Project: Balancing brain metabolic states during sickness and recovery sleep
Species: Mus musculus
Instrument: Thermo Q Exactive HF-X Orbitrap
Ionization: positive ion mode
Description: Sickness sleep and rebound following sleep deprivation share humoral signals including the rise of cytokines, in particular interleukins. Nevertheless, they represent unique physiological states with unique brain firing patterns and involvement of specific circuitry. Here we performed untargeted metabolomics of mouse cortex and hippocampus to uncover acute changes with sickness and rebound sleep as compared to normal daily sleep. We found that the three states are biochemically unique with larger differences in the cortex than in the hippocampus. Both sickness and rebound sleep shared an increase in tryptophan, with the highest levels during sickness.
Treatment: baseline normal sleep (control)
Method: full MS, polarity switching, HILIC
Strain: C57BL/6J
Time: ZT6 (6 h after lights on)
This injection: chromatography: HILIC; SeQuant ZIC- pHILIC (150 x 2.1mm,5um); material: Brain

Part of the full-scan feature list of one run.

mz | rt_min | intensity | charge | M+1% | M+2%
108.060 | 6.52 | 2.2e5 | - | - | -
219.195 | 6.52 | 1.6e5 | - | - | -
244.190 | 6.52 | 1.4e5 | - | - | -
382.200 | 6.52 | 1.2e5 | - | - | -
212.099 | 6.54 | 1.7e6 | - | - | -
156.075 | 6.54 | 1.1e6 | 1 | 14 | 51
222.125 | 6.54 | 9.1e5 | 1 | 9 | -
156.076 | 6.54 | 8.6e5 | 1 | 18 | 64
163.075 | 6.54 | 3.6e5 | - | - | -
156.059 | 6.54 | 1.6e5 | - | - | -
133.086 | 6.54 | 1.6e5 | - | - | -
138.062 | 6.54 | 1.4e5 | - | - | -
156.057 | 6.56 | 8.4e5 | - | - | -
156.077 | 6.56 | 4.5e5 | - | - | -
249.185 | 6.56 | 3.4e5 | - | - | -
226.107 | 6.56 | 2.2e5 | - | - | -
201.148 | 6.56 | 1.3e5 | - | - | -
132.102 | 6.58 | 2.0e6 | - | - | -
212.090 | 6.58 | 9.5e5 | - | - | -
172.116 | 6.58 | 7.9e5 | - | - | -
156.088 | 6.58 | 6.2e5 | - | - | -
125.011 | 6.60 | 1.5e5 | - | - | -
416.028 | 6.60 | 1.4e5 | - | - | -
259.020 | 6.60 | 1.4e5 | - | - | -
234.185 | 6.60 | 1.1e5 | - | - | -
313.119 | 6.61 | 1.2e5 | - | - | -
379.055 | 6.63 | 2.1e5 | - | - | -
211.097 | 6.65 | 1.9e5 | - | - | -
121.086 | 6.65 | 1.9e5 | - | - | -
152.128 | 6.67 | 1.8e6 | - | - | -
132.102 | 6.69 | 1.9e6 | - | - | -
315.158 | 6.69 | 9.0e5 | - | - | -
110.071 | 6.71 | 1.4e5 | - | - | -
473.191 | 6.71 | 1.3e5 | - | - | -
97.005 | 6.73 | 1.2e5 | - | - | -
172.097 | 6.75 | 3.6e5 | - | - | -
213.123 | 6.75 | 1.2e5 | - | - | -
313.983 | 6.77 | 5.5e5 | 1 | 23 | 16
125.036 | 6.77 | 5.4e5 | - | - | -
713.066 | 6.77 | 5.0e5 | - | - | -
711.069 | 6.77 | 4.3e5 | - | - | -
715.063 | 6.77 | 4.0e5 | - | - | -
717.060 | 6.77 | 2.3e5 | - | - | -
709.072 | 6.77 | 1.9e5 | - | - | -
126.055 | 6.77 | 1.9e5 | - | - | -
373.950 | 6.77 | 1.4e5 | - | - | -
312.986 | 6.77 | 1.4e5 | - | - | -
198.097 | 6.77 | 1.4e5 | - | - | -
105.069 | 6.79 | 1.2e5 | - | - | -
316.161 | 6.79 | 1.2e5 | - | - | -
140.143 | 6.80 | 1.2e6 | 1 | 11 | -
204.053 | 6.80 | 3.7e5 | - | - | -
419.315 | 6.80 | 2.3e5 | - | - | -
167.107 | 6.82 | 2.7e5 | - | - | -
246.133 | 6.82 | 1.6e5 | - | - | -
125.071 | 6.84 | 3.1e6 | - | - | -
98.071 | 6.86 | 4.2e5 | - | - | -
112.087 | 6.86 | 4.0e5 | - | - | -
139.050 | 6.86 | 3.7e5 | - | - | -
73.076 | 6.86 | 2.9e5 | - | - | -
224.128 | 6.88 | 2.5e6 | - | - | -
423.182 | 6.88 | 1.2e6 | - | - | -
715.471 | 6.90 | 4.4e5 | - | - | -
285.298 | 6.90 | 3.0e5 | - | - | -
341.305 | 6.90 | 1.4e5 | - | - | -
376.342 | 6.90 | 1.3e5 | - | - | -
124.097 | 6.92 | 1.8e6 | - | - | -
139.112 | 6.92 | 3.1e5 | - | - | -
85.051 | 6.92 | 1.3e5 | - | - | -
237.116 | 6.92 | 1.2e5 | - | - | -
86.060 | 6.94 | 1.3e6 | - | - | -
469.937 | 6.94 | 1.6e5 | - | - | -
132.102 | 6.96 | 1.8e6 | - | - | -
152.128 | 6.96 | 1.7e6 | - | - | -
212.070 | 6.96 | 7.0e5 | - | - | -
390.964 | 6.96 | 1.3e5 | - | - | -
195.123 | 6.97 | 3.7e5 | - | - | -
392.960 | 6.97 | 1.3e5 | - | - | -
357.972 | 6.97 | 1.1e5 | - | - | -
193.002 | 6.99 | 1.3e5 | - | - | -
415.211 | 7.01 | 8.1e5 | - | - | -
104.107 | 7.01 | 3.5e5 | - | - | -
141.031 | 7.01 | 1.4e5 | - | - | -
123.097 | 7.03 | 8.7e5 | - | - | -
104.079 | 7.03 | 1.9e5 | - | - | -
212.090 | 7.05 | 1.4e6 | - | - | -
215.094 | 7.05 | 3.8e5 | - | - | -
622.491 | 7.07 | 2.0e5 | - | - | -
194.102 | 7.07 | 2.0e5 | - | - | -
125.071 | 7.09 | 3.2e6 | - | - | -
124.089 | 7.09 | 3.9e5 | - | - | -
202.077 | 7.11 | 3.2e5 | - | - | -
126.104 | 7.11 | 2.9e5 | - | - | -
244.118 | 7.11 | 1.8e5 | - | - | -
123.097 | 7.13 | 1.7e6 | - | - | -
362.231 | 7.13 | 4.1e5 | - | - | -
174.160 | 7.13 | 3.2e5 | - | - | -
165.127 | 7.13 | 2.5e5 | - | - | -
76.088 | 7.13 | 2.5e5 | - | - | -
650.523 | 7.13 | 1.3e5 | - | - | -
234.185 | 7.13 | 1.3e5 | - | - | -
233.190 | 7.13 | 1.2e5 | - | - | -
162.076 | 7.14 | 1.4e6 | 1 | 7 | -
335.187 | 7.14 | 3.5e5 | - | - | -
186.185 | 7.14 | 2.9e5 | - | - | -
126.055 | 7.14 | 2.8e5 | - | - | -
149.025 | 7.14 | 1.2e5 | - | - | -
183.138 | 7.14 | 1.2e5 | - | - | -
72.081 | 7.14 | 1.2e5 | - | - | -
91.054 | 7.16 | 9.8e5 | - | - | -
129.102 | 7.16 | 1.8e5 | - | - | -
179.107 | 7.16 | 1.2e5 | - | - | -
300.064 | 7.16 | 1.1e5 | - | - | -
145.049 | 7.16 | 1.1e5 | - | - | -
127.075 | 7.18 | 3.4e5 | - | - | -
209.154 | 7.18 | 1.1e5 | - | - | -
212.090 | 7.20 | 1.3e6 | - | - | -
335.110 | 7.20 | 4.9e5 | - | - | -
282.146 | 7.20 | 2.2e5 | - | - | -
122.082 | 7.22 | 3.0e6 | - | - | -
190.107 | 7.22 | 2.4e6 | - | - | -
212.071 | 7.22 | 7.7e5 | - | - | -
83.060 | 7.26 | 1.2e6 | - | - | -
210.112 | 7.26 | 1.4e5 | - | - | -
425.178 | 7.26 | 1.2e5 | - | - | -
122.072 | 7.28 | 8.0e5 | - | - | -
125.107 | 7.28 | 1.8e5 | - | - | -
232.191 | 7.28 | 1.5e5 | - | - | -
277.199 | 7.28 | 1.3e5 | - | - | -
123.055 | 7.28 | 1.2e5 | - | - | -
121.087 | 7.30 | 1.6e6 | - | - | -
159.157 | 7.30 | 1.3e5 | - | - | -
132.102 | 7.31 | 2.1e6 | - | - | -
146.980 | 7.31 | 6.0e5 | - | - | -
445.164 | 7.31 | 2.8e5 | - | - | -
121.693 | 7.31 | 2.2e5 | - | - | -
360.215 | 7.31 | 2.0e5 | - | - | -
236.938 | 7.31 | 1.4e5 | - | - | -
163.111 | 7.33 | 5.2e5 | - | - | -
243.161 | 7.33 | 3.7e5 | - | - | -
211.169 | 7.33 | 1.6e5 | - | - | -
137.096 | 7.33 | 1.3e5 | - | - | -
120.078 | 7.33 | 1.2e5 | - | - | -
92.057 | 7.33 | 1.1e5 | - | - | -
121.087 | 7.35 | 1.9e6 | 1 | 16 | 24
116.070 | 7.35 | 6.1e5 | - | - | -
251.127 | 7.35 | 1.9e5 | - | - | -
225.148 | 7.35 | 1.8e5 | - | - | -
333.172 | 7.37 | 1.7e6 | 1 | 11 | -
200.062 | 7.37 | 2.9e5 | - | - | -
122.477 | 7.37 | 2.6e5 | - | - | -
229.143 | 7.37 | 1.6e5 | - | - | -
620.475 | 7.37 | 1.3e5 | - | - | -
125.100 | 7.37 | 1.2e5 | - | - | -
74.072 | 7.39 | 1.9e5 | - | - | -
239.128 | 7.39 | 1.5e5 | - | - | -
166.107 | 7.41 | 2.6e5 | - | - | -
201.148 | 7.41 | 1.5e5 | - | - | -
174.982 | 7.41 | 1.5e5 | - | - | -
125.071 | 7.43 | 2.7e6 | - | - | -
97.005 | 7.43 | 1.9e5 | - | - | -
108.044 | 7.43 | 1.8e5 | - | - | -
169.086 | 7.43 | 1.5e5 | - | - | -
312.986 | 7.43 | 1.2e5 | - | - | -
134.117 | 7.45 | 9.6e5 | - | - | -
157.170 | 7.45 | 1.3e5 | - | - | -
135.101 | 7.47 | 3.1e6 | - | - | -
195.123 | 7.47 | 3.9e5 | - | - | -
199.036 | 7.48 | 1.8e6 | 1 | 4 | -
144.982 | 7.50 | 1.4e6 | - | - | -
212.089 | 7.50 | 1.0e6 | - | - | -
391.960 | 7.50 | 4.6e5 | - | - | -
104.079 | 7.50 | 2.2e5 | - | - | -
290.072 | 7.50 | 1.8e5 | - | - | -
190.097 | 7.50 | 1.1e5 | - | - | -
302.099 | 7.52 | 4.5e5 | - | - | -
342.202 | 7.52 | 2.8e5 | - | - | -
221.018 | 7.52 | 2.5e5 | - | - | -
469.937 | 7.52 | 1.6e5 | - | - | -
602.462 | 7.52 | 1.4e5 | - | - | -
210.112 | 7.52 | 1.2e5 | - | - | -
277.014 | 7.54 | 1.6e5 | - | - | -
86.060 | 7.56 | 1.4e6 | - | - | -
212.077 | 7.58 | 2.0e5 | - | - | -
141.031 | 7.58 | 1.5e5 | - | - | -
105.068 | 7.58 | 1.3e5 | - | - | -
392.959 | 7.58 | 1.3e5 | - | - | -
167.061 | 7.60 | 7.9e5 | - | - | -
276.930 | 7.60 | 1.5e5 | - | - | -
203.052 | 7.60 | 1.3e5 | - | - | -
138.082 | 7.62 | 2.1e6 | - | - | -
176.092 | 7.62 | 2.4e5 | - | - | -
195.101 | 7.62 | 1.5e5 | - | - | -
185.091 | 7.64 | 1.4e6 | - | - | -
222.112 | 7.64 | 2.8e5 | - | - | -
85.065 | 7.64 | 1.4e5 | - | - | -
664.455 | 7.64 | 1.1e5 | - | - | -
188.164 | 7.64 | 1.1e5 | - | - | -
191.105 | 7.66 | 2.3e6 | - | - | -
184.082 | 7.66 | 2.4e5 | - | - | -
212.110 | 7.66 | 1.9e5 | - | - | -
162.112 | 7.66 | 1.5e5 | - | - | -
135.101 | 7.67 | 3.0e6 | - | - | -
98.071 | 7.67 | 7.0e5 | - | - | -
112.087 | 7.67 | 5.0e5 | - | - | -
168.069 | 7.67 | 4.7e5 | - | - | -
148.097 | 7.67 | 4.1e5 | - | - | -
192.102 | 7.67 | 3.9e5 | - | - | -
124.100 | 7.67 | 3.5e5 | - | - | -
123.080 | 7.67 | 1.7e5 | - | - | -
190.102 | 7.67 | 1.4e5 | - | - | -
104.063 | 7.67 | 1.2e5 | - | - | -
211.200 | 7.67 | 1.1e5 | - | - | -
212.101 | 7.69 | 1.2e6 | - | - | -
83.060 | 7.69 | 1.1e6 | - | - | -
214.101 | 7.69 | 2.2e5 | - | - | -
416.027 | 7.69 | 1.6e5 | - | - | -
422.218 | 7.69 | 1.4e5 | - | - | -
224.128 | 7.71 | 3.0e6 | 1 | 11 | -
121.056 | 7.71 | 2.3e6 | - | - | -
149.051 | 7.71 | 2.0e6 | - | - | -
182.081 | 7.71 | 1.2e6 | - | - | -
144.096 | 7.71 | 7.2e5 | - | - | -
395.175 | 7.71 | 5.7e5 | - | - | -
123.071 | 7.71 | 3.5e5 | - | - | -
212.076 | 7.71 | 2.9e5 | - | - | -
262.065 | 7.71 | 2.4e5 | - | - | -
137.079 | 7.71 | 2.3e5 | - | - | -
139.066 | 7.71 | 2.1e5 | - | - | -
126.074 | 7.71 | 1.8e5 | - | - | -
123.044 | 7.71 | 1.8e5 | - | - | -
430.239 | 7.71 | 1.5e5 | - | - | -
394.045 | 7.71 | 1.5e5 | - | - | -
228.051 | 7.71 | 1.5e5 | - | - | -
105.061 | 7.71 | 1.4e5 | - | - | -
114.072 | 7.71 | 1.4e5 | - | - | -
146.081 | 7.71 | 1.2e5 | - | - | -
127.076 | 7.73 | 2.8e6 | - | - | -
156.074 | 7.73 | 2.6e6 | - | - | -
98.078 | 7.73 | 2.0e6 | - | - | -
93.061 | 7.73 | 1.1e6 | - | - | -
183.084 | 7.73 | 1.1e6 | - | - | -
97.056 | 7.73 | 9.7e5 | - | - | -
375.188 | 7.73 | 7.5e5 | - | - | -
403.196 | 7.73 | 7.2e5 | - | - | -
212.118 | 7.73 | 7.1e5 | 1 | 22 | -
383.209 | 7.73 | 5.5e5 | - | - | -
194.112 | 7.73 | 4.8e5 | - | - | -
136.076 | 7.73 | 3.0e5 | - | - | -
155.070 | 7.73 | 2.6e5 | - | - | -
367.168 | 7.73 | 2.6e5 | - | - | -
165.055 | 7.73 | 2.3e5 | - | - | -
233.135 | 7.73 | 2.2e5 | - | - | -
166.058 | 7.73 | 2.2e5 | - | - | -
206.070 | 7.73 | 1.9e5 | - | - | -
225.114 | 7.73 | 1.5e5 | - | - | -
213.185 | 7.73 | 1.5e5 | - | - | -
392.287 | 7.73 | 1.4e5 | - | - | -
168.102 | 7.73 | 1.3e5 | - | - | -
206.102 | 7.73 | 1.1e5 | - | - | -
194.087 | 7.73 | 1.1e5 | - | - | -
101.069 | 7.75 | 1.3e6 | - | - | -
120.072 | 7.75 | 3.9e5 | - | - | -
270.085 | 7.75 | 3.8e5 | - | - | -
104.079 | 7.75 | 2.4e5 | - | - | -
171.094 | 7.75 | 1.5e5 | - | - | -
103.087 | 7.75 | 1.3e5 | - | - | -
209.103 | 7.75 | 1.2e5 | - | - | -
110.060 | 7.75 | 1.2e5 | - | - | -
213.095 | 7.77 | 9.8e5 | - | - | -
192.086 | 7.77 | 5.6e5 | - | - | -
129.064 | 7.77 | 2.6e5 | - | - | -
192.131 | 7.77 | 2.6e5 | - | - | -
610.183 | 7.77 | 2.6e5 | - | - | -
285.298 | 7.77 | 2.2e5 | - | - | -
185.085 | 7.77 | 1.7e5 | - | - | -
184.109 | 7.77 | 1.6e5 | - | - | -
368.072 | 7.77 | 1.6e5 | - | - | -
212.996 | 7.77 | 1.5e5 | - | - | -
92.057 | 7.77 | 1.5e5 | - | - | -
154.086 | 7.77 | 1.5e5 | - | - | -
211.200 | 7.77 | 1.5e5 | - | - | -
193.159 | 7.77 | 1.3e5 | - | - | -
106.075 | 7.77 | 1.3e5 | - | - | -
137.025 | 7.77 | 1.2e5 | - | - | -
125.060 | 7.77 | 1.2e5 | - | - | -
193.114 | 7.79 | 1.7e5 | - | - | -
223.063 | 7.79 | 1.6e5 | - | - | -
135.117 | 7.79 | 1.2e5 | - | - | -
200.237 | 7.79 | 1.1e5 | - | - | -
202.180 | 7.81 | 1.4e6 | 1 | 13 | -
213.092 | 7.81 | 4.7e5 | - | - | -
446.119 | 7.81 | 2.8e5 | - | - | -
171.064 | 7.81 | 1.8e5 | - | - | -
205.159 | 7.81 | 1.5e5 | - | - | -
93.070 | 7.81 | 1.3e5 | - | - | -
188.128 | 7.81 | 1.3e5 | - | - | -
316.161 | 7.81 | 1.3e5 | - | - | -
237.116 | 7.81 | 1.1e5 | - | - | -
195.123 | 7.82 | 3.6e5 | - | - | -
154.043 | 7.82 | 2.4e5 | - | - | -
174.063 | 7.82 | 2.1e5 | - | - | -
215.102 | 7.82 | 1.6e5 | - | - | -
133.101 | 7.82 | 1.5e5 | - | - | -
144.110 | 7.82 | 1.1e5 | - | - | -
212.039 | 7.82 | 1.1e5 | - | - | -
172.169 | 7.84 | 1.5e6 | 1 | 11 | -
86.060 | 7.84 | 1.5e6 | - | - | -
134.117 | 7.84 | 6.9e5 | - | - | -
212.079 | 7.84 | 2.0e5 | - | - | -
648.461 | 7.84 | 1.1e5 | - | - | -
212.110 | 7.86 | 1.5e5 | - | - | -
124.100 | 7.86 | 1.2e5 | - | - | -
183.138 | 7.86 | 1.2e5 | - | - | -
135.101 | 7.88 | 3.1e6 | - | - | -
212.102 | 7.88 | 9.2e5 | - | - | -
212.121 | 7.88 | 5.5e5 | - | - | -
156.074 | 7.88 | 3.0e5 | - | - | -
132.102 | 7.90 | 2.0e6 | - | - | -
194.117 | 7.90 | 9.5e5 | - | - | -
212.071 | 7.90 | 7.6e5 | - | - | -
212.106 | 7.90 | 2.1e5 | - | - | -
125.071 | 7.94 | 2.6e6 | - | - | -
122.084 | 7.96 | 2.9e6 | - | - | -
212.090 | 7.96 | 1.1e6 | - | - | -
112.087 | 7.96 | 6.5e5 | - | - | -
98.071 | 7.96 | 6.4e5 | - | - | -
101.071 | 7.96 | 5.7e5 | - | - | -
124.100 | 7.96 | 3.2e5 | - | - | -
137.081 | 7.96 | 1.8e5 | - | - | -
138.066 | 7.96 | 1.7e5 | - | - | -
110.071 | 7.96 | 1.5e5 | - | - | -
139.119 | 7.96 | 1.5e5 | - | - | -
180.102 | 7.96 | 1.3e5 | - | - | -
156.077 | 7.96 | 1.3e5 | - | - | -
182.048 | 7.98 | 1.3e5 | - | - | -
83.060 | 8.01 | 1.0e6 | - | - | -
86.060 | 8.03 | 1.4e6 | - | - | -
212.069 | 8.03 | 7.7e5 | - | - | -
318.938 | 8.05 | 1.8e5 | - | - | -
132.102 | 8.07 | 1.6e6 | - | - | -
134.081 | 8.09 | 5.5e5 | - | - | -
125.071 | 8.11 | 2.5e6 | - | - | -
130.159 | 8.11 | 1.6e6 | 1 | 9 | -
212.121 | 8.11 | 7.4e5 | - | - | -
220.190 | 8.11 | 7.1e5 | 1 | 12 | -
212.090 | 8.13 | 1.0e6 | - | - | -
250.051 | 8.13 | 7.3e5 | - | - | -
120.065 | 8.13 | 4.9e5 | - | - | -
104.068 | 8.13 | 2.5e5 | - | - | -
104.079 | 8.13 | 2.3e5 | - | - | -
424.186 | 8.13 | 1.5e5 | - | - | -
425.178 | 8.13 | 1.1e5 | - | - | -
212.089 | 8.15 | 1.1e6 | - | - | -
314.982 | 8.15 | 1.1e5 | - | - | -
212.069 | 8.17 | 7.5e5 | 1 | 7 | -
174.982 | 8.17 | 1.8e5 | - | - | -
410.040 | 8.17 | 1.7e5 | - | - | -
124.097 | 8.18 | 2.0e6 | - | - | -
91.054 | 8.20 | 8.6e5 | - | - | -
126.055 | 8.20 | 2.4e5 | - | - | -
97.005 | 8.20 | 1.9e5 | - | - | -
312.986 | 8.20 | 1.3e5 | - | - | -
203.053 | 8.22 | 3.9e5 | - | - | -
176.971 | 8.24 | 2.6e6 | - | - | -
212.090 | 8.24 | 8.5e5 | - | - | -
122.084 | 8.24 | 6.8e5 | - | - | -
104.072 | 8.24 | 1.9e5 | - | - | -
97.076 | 8.24 | 1.1e5 | - | - | -
212.109 | 8.26 | 1.6e5 | - | - | -
132.102 | 8.28 | 1.9e6 | - | - | -
180.087 | 8.28 | 2.2e5 | - | - | -
212.102 | 8.32 | 7.7e5 | - | - | -
176.092 | 8.32 | 2.8e5 | - | - | -
213.123 | 8.32 | 1.1e5 | - | - | -
217.107 | 8.34 | 2.9e6 | - | - | -
195.123 | 8.34 | 2.8e5 | - | - | -
125.064 | 8.36 | 3.3e5 | - | - | -
125.079 | 8.36 | 3.1e5 | - | - | -
102.066 | 8.36 | 2.2e5 | - | - | -
128.071 | 8.36 | 1.5e5 | - | - | -
137.081 | 8.36 | 1.5e5 | - | - | -
124.079 | 8.37 | 5.6e5 | - | - | -
363.207 | 8.37 | 1.6e5 | - | - | -
89.055 | 8.37 | 1.6e5 | - | - | -
124.073 | 8.39 | 2.4e6 | - | - | -
156.991 | 8.39 | 6.7e5 | - | - | -
98.071 | 8.39 | 5.8e5 | - | - | -
112.087 | 8.39 | 5.5e5 | - | - | -
110.071 | 8.39 | 2.6e5 | - | - | -
182.190 | 8.39 | 2.1e5 | - | - | -
169.040 | 8.39 | 2.1e5 | - | - | -
139.119 | 8.39 | 1.4e5 | - | - | -
138.112 | 8.39 | 1.2e5 | - | - | -
78.067 | 8.41 | 2.8e6 | - | - | -
284.294 | 8.41 | 1.6e6 | 1 | 15 | -
714.468 | 8.41 | 3.1e5 | - | - | -
336.163 | 8.41 | 2.4e5 | - | - | -
106.062 | 8.41 | 2.2e5 | - | - | -
341.304 | 8.41 | 1.8e5 | - | - | -
